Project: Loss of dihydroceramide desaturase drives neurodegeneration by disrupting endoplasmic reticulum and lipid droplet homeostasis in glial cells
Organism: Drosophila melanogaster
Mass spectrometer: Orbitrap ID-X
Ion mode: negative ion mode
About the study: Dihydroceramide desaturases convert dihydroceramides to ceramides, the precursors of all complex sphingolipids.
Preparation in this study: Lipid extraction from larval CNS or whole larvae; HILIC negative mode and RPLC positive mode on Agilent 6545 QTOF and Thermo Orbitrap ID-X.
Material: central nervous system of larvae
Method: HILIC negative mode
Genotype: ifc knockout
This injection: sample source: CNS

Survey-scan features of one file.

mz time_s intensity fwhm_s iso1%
114.936 192 3.0e4 15 -
98.967 194 6.9e4 9 -
94.981 198 2.2e5 7 -
93.009 198 1.1e5 9 -
112.985 198 7.0e4 9 -
91.022 198 5.8e4 7 -
116.928 198 5.5e4 13 -
135.895 198 4.2e4 24 -
134.895 199 4.3e5 31 -
96.960 199 2.6e5 9 -
96.970 199 2.5e5 32 -
114.936 199 3.1e4 28 -
128.035 201 4.6e4 11 -
68.014 201 2.9e4 35 -
93.009 205 1.2e5 15 -
164.072 211 9.8e4 9 8
132.946 212 3.0e4 48 -
96.960 214 2.3e5 6 -
112.985 214 7.6e4 18 3
96.970 216 2.7e5 20 1
132.946 218 3.2e4 6 -
226.996 222 1.9e5 13 5
111.020 222 1.2e5 7 -
128.035 222 5.9e4 24 -
97.041 222 4.5e4 35 -
116.035 222 3.8e4 9 -
94.981 223 3.6e5 9 -
91.022 223 1.1e5 15 12
126.905 223 7.1e4 46 -
68.014 223 2.7e4 16 -
166.054 225 1.2e5 9 -
194.905 225 4.3e4 7 -
96.960 227 3.9e5 9 -
93.009 227 1.2e5 18 4
83.025 227 5.7e4 59 -
91.030 227 5.0e4 11 -
130.087 227 3.7e4 7 12
114.936 227 3.5e4 11 -
129.019 229 2.8e4 31 -
96.959 231 8.9e4 18 -
